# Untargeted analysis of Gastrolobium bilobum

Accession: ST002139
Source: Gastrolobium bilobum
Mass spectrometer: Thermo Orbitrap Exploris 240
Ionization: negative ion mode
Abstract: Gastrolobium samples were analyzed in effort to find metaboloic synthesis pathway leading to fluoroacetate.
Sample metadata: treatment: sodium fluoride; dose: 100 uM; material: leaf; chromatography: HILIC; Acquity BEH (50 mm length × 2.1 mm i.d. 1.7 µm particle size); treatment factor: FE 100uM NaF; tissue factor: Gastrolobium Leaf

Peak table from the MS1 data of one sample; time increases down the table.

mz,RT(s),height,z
329.0828,129,6.6e5,-
397.0702,129,1.6e5,-
113.0357,129,1.2e5,-
180.0594,129,8.1e4,-
263.0998,129,4.9e5,-
315.0422,129,1.5e5,-
93.0206,129,1.5e5,-
483.1179,129,1.1e5,-
439.1167,129,1.1e5,-
227.0544,129,9.8e4,-
192.0536,129,7.3e4,-
493.0740,129,6.9e4,-
353.0692,129,2.6e5,-
363.0246,129,1.7e5,-
317.9797,129,1.0e5,-
388.0218,129,8.9e4,-
301.0559,129,6.8e4,-
271.9743,129,6.4e5,1
199.0337,129,6.4e5,1
345.0917,129,3.9e5,-
216.0237,129,1.4e5,-
163.0249,129,8.4e4,-
413.0793,129,8.0e4,-
100.9336,129,6.3e4,-
267.0212,129,1.7e5,-
68.9959,129,1.1e5,-
533.1726,129,8.4e4,-
105.0193,129,5.8e4,-
273.9787,129,2.0e5,-
365.0723,129,8.0e4,-
405.1015,129,6.5e5,-
182.9991,129,8.6e4,-
277.0369,129,7.1e4,-
174.0884,130,1.3e5,-
300.0813,130,1.1e5,-
322.0632,130,6.6e4,-
329.9900,130,5.8e4,-
338.1094,130,4.3e5,1
355.0462,130,3.1e5,-
180.9812,130,1.5e5,-
231.9469,130,1.5e5,-
186.9342,130,1.2e5,-
366.1516,130,9.0e4,-
189.9404,130,8.5e4,-
300.9204,130,7.9e4,-
231.0233,130,6.9e4,-
141.9364,130,6.8e4,-
168.0278,130,6.5e4,-
230.9407,130,6.3e4,-
147.0493,130,7.0e5,-
148.0527,130,5.3e5,1
390.8704,130,4.0e5,-
315.0812,130,3.5e5,1
214.0332,130,3.1e5,-
236.0151,130,2.4e5,-
128.0353,130,2.3e5,-
360.0912,130,2.2e5,1
337.0632,130,2.0e5,-
286.9740,130,1.8e5,-
231.9164,130,1.4e5,-
231.9434,130,1.1e5,-
102.0560,130,8.7e4,-
431.0919,130,8.7e4,-
255.0550,130,8.5e4,-
338.0664,130,8.2e4,-
245.9710,130,7.7e4,-
408.8807,130,6.9e4,-
116.9285,130,6.7e4,-
359.0449,130,6.4e4,-
207.0514,130,5.9e4,-
237.0616,130,1.1e5,-
299.9192,130,6.1e5,-
242.0518,130,5.4e5,-
135.0299,130,1.9e5,-
311.1098,130,1.8e5,-
290.9523,130,1.6e5,-
343.0456,130,8.8e4,-
304.0026,130,8.8e4,-
293.0490,131,6.1e5,-
75.0087,131,2.0e5,-
305.0126,131,1.6e5,-
168.9893,131,5.3e4,-
180.9731,131,1.0e5,-
132.9918,131,4.0e5,-
399.9716,131,6.3e4,-
379.0855,131,5.4e4,-
68.9959,131,1.2e5,-
289.0399,131,6.6e4,-
365.0210,131,6.1e4,-
358.9684,131,6.0e4,-
327.0311,131,3.0e5,-
461.1513,131,2.4e5,-
332.0837,131,8.0e4,-
395.0183,131,6.5e4,-
269.0880,132,1.0e5,-
387.1144,132,1.8e5,-
533.1723,132,1.5e5,-
404.1047,132,1.5e5,-
249.0147,132,8.1e4,-
455.1022,132,6.7e4,-
93.0078,132,4.6e5,-
401.1302,132,1.1e5,-
68.9959,132,1.0e5,-
377.0858,132,6.9e4,-
129.9758,132,6.8e4,-
407.1065,132,6.0e4,-
197.9632,132,1.1e5,-
469.1168,132,5.7e4,-
547.1880,132,8.9e4,-
418.1204,132,8.1e4,-
146.0347,132,6.0e4,-
331.0480,133,6.4e4,-
476.1022,133,1.1e5,-
398.0315,133,8.2e4,-
185.9474,133,7.1e4,-
330.0444,133,5.5e5,-
547.1027,133,1.4e5,-
355.0459,133,1.4e5,-
248.9218,133,1.3e5,-
188.9417,133,1.2e5,-
361.9819,133,1.2e5,-
231.9165,133,8.7e4,-
186.9343,133,7.1e4,-
292.0058,133,5.6e4,-
364.9415,133,5.3e4,-
420.0135,133,5.2e4,-
254.0518,133,6.2e5,1
305.0491,133,5.1e5,-
454.1203,133,4.0e5,1
525.1212,133,2.6e5,1
233.9363,133,1.9e5,-
202.0357,133,1.5e5,-
158.0459,133,1.5e5,-
429.9688,133,8.8e4,-
347.0344,133,8.6e4,-
352.0263,133,7.2e4,-
391.8712,133,6.6e4,-
143.9521,133,5.6e4,-
254.0154,133,2.0e5,-
226.9965,133,1.3e5,-
356.9794,133,8.6e4,-
168.9812,133,5.8e4,-
243.0180,134,5.6e5,1
311.0054,134,6.2e4,-
406.1202,134,1.4e5,-
535.1880,134,1.3e5,-
389.1303,134,1.3e5,-
68.9958,134,1.0e5,-
379.1014,134,9.0e4,-
190.8425,134,5.9e4,-
457.1176,134,5.3e4,-
343.1247,134,6.9e4,-
197.9632,134,2.0e5,-
248.9605,134,1.6e5,-
182.9991,134,9.2e4,-
395.0183,134,5.2e4,-
306.0768,135,1.1e5,-
191.0672,135,1.0e5,-
335.0596,135,3.1e5,-
459.1355,135,5.6e4,-
403.0473,135,8.7e4,-
247.9600,135,6.6e4,-
366.9969,135,5.4e4,-
404.1047,135,1.0e5,-
377.0856,135,9.1e4,-
533.1722,135,7.7e4,-
328.9039,135,6.2e4,-
93.0079,135,4.9e5,-
387.1147,135,1.1e5,-
68.9959,135,1.1e5,-
182.9775,135,9.5e4,-
260.9162,135,6.2e4,-
187.1201,136,1.5e5,-
418.1204,136,1.1e5,-
367.9066,136,9.1e4,-
394.8909,136,8.7e4,-
547.1881,136,7.9e4,-
401.1303,136,1.2e5,-
258.9159,136,1.2e5,-
326.9033,136,1.2e5,-
164.0717,136,9.4e4,-
469.1173,136,7.3e4,-
98.9068,136,6.6e4,-
180.8997,136,6.1e4,-
146.9660,136,4.0e5,-
129.9758,136,8.4e4,-
146.0346,136,5.8e4,-
254.9265,136,5.4e4,-
305.0491,137,6.9e5,1
355.0459,137,2.4e5,-
248.9218,137,1.2e5,-
324.0936,137,1.0e5,-
227.0329,137,6.2e4,-
220.9623,137,5.7e4,-
142.9445,137,5.6e4,-
233.9298,137,4.6e5,1
185.9473,137,1.5e5,-
209.0302,137,9.7e4,-
357.1039,137,9.1e4,-
134.0370,137,6.9e4,-
